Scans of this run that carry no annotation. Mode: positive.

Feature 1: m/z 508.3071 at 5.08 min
508.3086 100
205.1585 9
453.2512 8
411.2937 6
236.0486 5
297.1905 5
370.4576 5
203.1406 5
243.1334 5
269.1711 5
491.2794 5
335.1985 5
401.2286 5
181.1213 5
305.2439 5
241.1532 5
351.1115 5
316.0488 5
390.1259 5
442.3314 5
432.3184 5
194.1063 4
200.1556 4
331.2049 4
255.2118 4
347.1750 4
267.1429 4
365.2461 4
295.2469 4
367.1865 4
377.2833 4
201.1636 4
313.1023 4
337.2024 4
394.8561 4
273.2093 4

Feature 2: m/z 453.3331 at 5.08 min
450.3032 100
451.3017 90
187.1469 15
225.1665 8
184.1067 6
223.1386 6
220.1348 5
197.1307 5
247.1449 5
298.9776 5
189.1617 5
177.1258 5
366.8448 5
242.1619 5
257.1503 5
425.2872 5
217.1902 4
353.0886 4
296.1978 4
271.0229 4
279.8114 4
364.2590 4
204.1911 4
251.0986 4
255.2123 4
311.2351 4
339.2186 4
267.2179 4
337.1800 4
173.1362 4
319.2326 4
313.1277 4
438.4074 4
199.1113 4
366.2562 3
323.1994 3

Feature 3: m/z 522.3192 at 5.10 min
522.3203 100
405.2639 7
341.2111 6
342.9231 6
313.2148 6
488.2845 6
259.0960 5
321.9677 5
236.0759 5
266.9975 5
325.1961 5
392.2895 5
187.1651 5
453.9459 5
231.0674 5
321.9308 5
405.0625 5
370.9668 5
410.3289 4
498.2600 4
397.1209 4
399.3625 4
465.3016 4
501.2002 4
501.3137 4
399.9541 4
477.3041 4
290.9966 4
433.4677 4
312.9593 4
201.1541 4
207.1030 4
217.0555 4
313.1388 4
253.1647 4
397.2691 4

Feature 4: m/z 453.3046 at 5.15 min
450.3069 100
311.1939 53
451.3062 48
453.3027 36
288.2177 35
223.1358 34
451.2291 33
209.1340 30
432.2479 30
242.1091 30
418.2760 28
280.1402 27
425.1885 26
327.2243 26
394.1230 26
395.2196 26
288.1417 25
419.2153 25
436.1697 24
201.1318 24
281.1389 24
189.1755 24
187.1478 23
366.2870 23
396.1818 23
410.6649 23
353.2085 22
419.3244 22
185.1336 22
341.2300 20
265.1960 20
421.1873 20
425.3357 20
272.2001 20
409.2220 20
283.0266 19

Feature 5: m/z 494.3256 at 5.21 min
494.3235 100
450.3000 12
492.3670 11
451.2996 10
229.1202 9
329.2269 8
448.1608 8
267.1844 8
209.0108 7
173.1387 7
316.1623 7
319.2404 7
183.1169 7
288.1656 7
253.0579 7
245.0811 7
285.1468 6
491.2842 6
253.1532 6
423.2240 6
383.2171 6
303.1245 6
417.2245 6
357.2469 6
275.1260 5
289.1101 5
192.0856 5
255.1766 5
476.2408 5
284.1841 5
312.1985 5
307.0693 5
201.1644 5
368.0375 5
437.1925 5
212.1251 4

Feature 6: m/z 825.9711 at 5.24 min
825.9763 100
545.8123 18
518.1386 18
573.2126 17
810.3506 17
341.1468 15
805.4686 15
217.0921 15
351.2691 14
417.1234 14
466.6758 14
824.4625 14
485.1873 13
558.2282 13
693.9521 12
774.3882 12
466.2301 12
173.0204 12
441.7861 12
170.0694 11
670.9904 11
579.2816 11
809.4359 11
812.2587 11
822.0655 11
581.2999 11
283.1043 11
791.4211 11
372.2005 10
822.4831 10
592.2225 10
233.1503 10
467.9745 10
489.3139 10
551.2319 10
776.0541 10

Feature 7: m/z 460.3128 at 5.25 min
253.1473 100
347.2452 83
181.1220 75
203.1040 74
373.2010 74
339.2305 73
269.2077 71
263.1868 64
196.1301 64
275.1790 63
189.1243 62
245.1485 60
369.2816 58
211.1020 56
315.2050 56
307.2017 56
313.1745 56
189.0905 55
340.2250 55
219.2097 54
423.4182 54
318.3094 51
173.1062 50
421.3183 50
313.2879 50
271.1316 49
193.1206 49
330.2486 48
273.1420 47
341.1892 47
435.7159 47
183.1023 46
274.1310 46
363.2273 46
223.1572 46
337.1940 46

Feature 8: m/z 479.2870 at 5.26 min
479.2825 100
470.7835 22
361.1792 20
461.2685 18
417.7477 18
311.9034 18
281.1261 17
361.0216 17
217.1548 16
187.0766 15
225.1361 15
291.1258 15
356.2714 14
417.1827 14
419.2532 14
199.1469 14
246.1093 14
218.1657 14
309.1294 14
353.2227 14
460.2084 13
288.1445 13
320.1485 13
421.2686 13
281.2323 12
333.1803 12
457.6860 12
266.1760 11
427.2082 11
338.1312 11
213.1311 11
441.0859 11
462.1356 11
289.2459 11
301.2099 11
313.1498 11

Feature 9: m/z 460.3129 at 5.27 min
229.1935 100
303.1768 80
211.1365 72
397.3082 65
245.1615 61
431.2311 60
409.2956 58
301.2252 56
313.1924 56
267.1706 55
343.2299 55
199.1293 53
195.1467 50
259.1261 50
284.1743 49
442.2919 49
187.1446 48
439.7198 48
441.2732 48
197.1310 48
281.1428 48
311.2453 47
444.2920 47
175.1496 46
219.1358 46
287.0395 46
287.2043 46
326.0049 46
288.1288 45
298.0499 45
314.8657 45
424.7672 45
261.2570 44
301.1828 44
413.2392 44
275.2007 43

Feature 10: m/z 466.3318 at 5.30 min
466.3306 100
464.3156 19
189.0953 5
420.2058 5
355.2463 4
463.2677 4
297.1781 4
302.8487 4
183.1095 3
299.2000 3
370.2012 3
371.2327 3
329.2087 3
291.1641 3
333.2219 3
259.2047 3
241.1888 3
446.3170 3
298.9230 3
337.1727 3
258.2239 3
409.2908 3
297.1524 3
351.2772 3
415.0599 3
303.1381 3
337.0210 3
403.2979 3
415.2574 3
267.2083 2
233.0761 2
261.1479 2
267.1651 2
464.3705 2
337.2500 2
266.1830 2

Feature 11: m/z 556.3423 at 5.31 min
556.3423 100
554.3898 7
420.7126 5
487.1819 5
503.2935 5
469.3477 5
392.2863 4
517.2326 4
465.1271 4
513.2494 4
344.0189 4
553.2833 4
309.2080 4
454.3148 4
257.1212 4
263.1833 4
345.0600 4
184.0710 4
482.2943 4
284.1767 4
481.7851 4
329.0990 3
311.1630 3
527.2763 3
382.2719 3
391.2721 3
439.2591 3
510.1962 3
389.2392 3
423.2283 3
495.1221 3
499.2453 3
242.1268 3
459.2538 3
393.2963 3
531.2988 3

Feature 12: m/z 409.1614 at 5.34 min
409.1587 100
197.1286 7
317.1166 6
289.1187 6
407.2709 6
290.2133 5
213.1288 5
242.1190 5
373.2352 5
212.1224 5
200.1462 5
347.2250 4
201.1238 4
292.1937 4
251.0757 4
407.3186 4
295.2385 4
209.1295 4
297.1557 3
227.0720 3
296.2229 3
318.0149 3
389.2476 3
375.2431 3
393.2661 3
350.1676 2
390.2186 2
230.1446 2
341.7859 2
342.0135 2

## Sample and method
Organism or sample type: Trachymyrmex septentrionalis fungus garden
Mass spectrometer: maXis
Sample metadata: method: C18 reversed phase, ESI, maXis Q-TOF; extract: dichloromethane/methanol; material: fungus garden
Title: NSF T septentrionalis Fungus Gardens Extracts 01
